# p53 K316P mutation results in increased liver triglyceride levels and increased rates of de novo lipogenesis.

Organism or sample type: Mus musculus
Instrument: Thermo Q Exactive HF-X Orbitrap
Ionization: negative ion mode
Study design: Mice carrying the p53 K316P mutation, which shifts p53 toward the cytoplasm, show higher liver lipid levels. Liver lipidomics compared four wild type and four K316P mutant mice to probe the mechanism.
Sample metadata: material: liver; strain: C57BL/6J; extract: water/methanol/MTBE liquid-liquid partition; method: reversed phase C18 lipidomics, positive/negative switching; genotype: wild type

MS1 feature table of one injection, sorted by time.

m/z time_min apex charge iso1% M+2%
601.412 5.87 1.0e5 - - -
348.991 5.87 9.1e4 - - -
431.013 5.87 8.4e4 - - -
710.427 5.87 8.4e4 - - -
495.008 5.87 8.2e4 - - -
419.013 5.87 7.6e4 - - -
435.024 5.89 1.5e5 - - -
242.986 5.89 1.4e5 - - -
373.010 5.89 1.4e5 - - -
1800.119 5.89 1.2e5 - - -
314.988 5.89 1.2e5 - - -
630.488 5.89 1.1e5 - - -
483.008 5.89 8.3e4 - - -
399.006 5.89 8.0e4 - - -
350.989 5.91 1.0e5 - - -
409.011 5.91 1.0e5 - - -
499.020 5.91 9.5e4 - - -
336.991 5.91 8.9e4 - - -
928.496 5.94 1.5e5 - - -
397.010 5.94 1.2e5 - - -
281.003 5.94 8.7e4 - - -
411.007 5.94 7.8e4 - - -
361.010 5.94 7.5e4 - - -
309.174 5.96 9.5e5 1 21 -
877.499 5.96 3.7e5 - - -
321.211 5.96 3.3e5 - - -
381.106 5.96 3.1e5 - - -
337.206 5.96 3.1e5 - - -
255.233 5.96 2.4e5 - - -
656.524 5.96 2.1e5 - - -
628.472 5.96 1.7e5 - - -
843.065 5.96 1.2e5 - - -
629.504 5.96 1.1e5 - - -
415.001 5.96 1.0e5 - - -
1202.837 5.96 9.8e4 - - -
459.007 5.96 7.7e4 - - -
415.019 5.96 6.4e4 - - -
850.480 5.99 9.0e5 1 44 39
266.152 5.99 5.2e5 - - -
866.475 5.99 4.1e5 1 64 48
397.227 5.99 3.9e5 - - -
381.232 5.99 2.8e5 - - -
441.253 5.99 2.5e5 - - -
421.227 5.99 1.9e5 - - -
279.164 5.99 1.6e5 - - -
580.340 5.99 1.5e5 - - -
405.016 5.99 1.4e5 - - -
445.010 5.99 1.3e5 - - -
406.995 5.99 1.3e5 - - -
383.103 5.99 1.2e5 - - -
356.998 5.99 1.0e5 - - -
354.204 5.99 1.0e5 - - -
355.000 5.99 1.0e5 - - -
451.019 5.99 9.8e4 - - -
459.027 5.99 9.7e4 - - -
365.164 5.99 9.0e4 - - -
362.989 5.99 8.5e4 - - -
473.283 6.01 2.2e5 - - -
485.279 6.01 1.4e5 - - -
377.004 6.01 1.4e5 - - -
523.001 6.01 1.0e5 - - -
401.004 6.01 1.0e5 - - -
491.320 6.01 9.9e4 - - -
375.006 6.01 9.1e4 - - -
490.995 6.03 1.1e5 - - -
374.988 6.03 1.0e5 - - -
407.122 6.05 2.0e5 - - -
437.023 6.05 1.2e5 - - -
408.992 6.05 1.0e5 - - -
257.004 6.05 9.4e4 - - -
519.027 6.05 9.0e4 - - -
218.767 6.07 2.5e5 - - -
425.258 6.07 1.7e5 - - -
281.249 6.07 1.5e5 - - -
455.014 6.07 1.3e5 - - -
437.004 6.07 1.1e5 - - -
525.018 6.07 1.1e5 - - -
387.026 6.07 9.7e4 - - -
326.988 6.07 8.1e4 - - -
232.984 6.07 7.5e4 - - -
436.986 6.07 7.4e4 - - -
834.550 6.10 1.4e5 - - -
298.993 6.10 1.2e5 - - -
365.004 6.10 9.6e4 - - -
469.010 6.10 9.4e4 - - -
296.997 6.10 9.3e4 - - -
461.004 6.10 8.8e4 - - -
368.997 6.10 8.6e4 - - -
439.001 6.10 8.6e4 - - -
248.996 6.12 1.1e5 - - -
481.011 6.12 1.1e5 - - -
284.020 6.12 1.1e5 - - -
428.998 6.12 8.7e4 - - -
536.373 6.14 1.4e6 1 29 -
832.536 6.14 1.3e5 - - -
487.020 6.14 1.2e5 - - -
311.296 6.14 1.2e5 - - -
1185.833 6.14 1.1e5 - - -
479.014 6.14 9.4e4 - - -
307.000 6.16 1.1e5 - - -
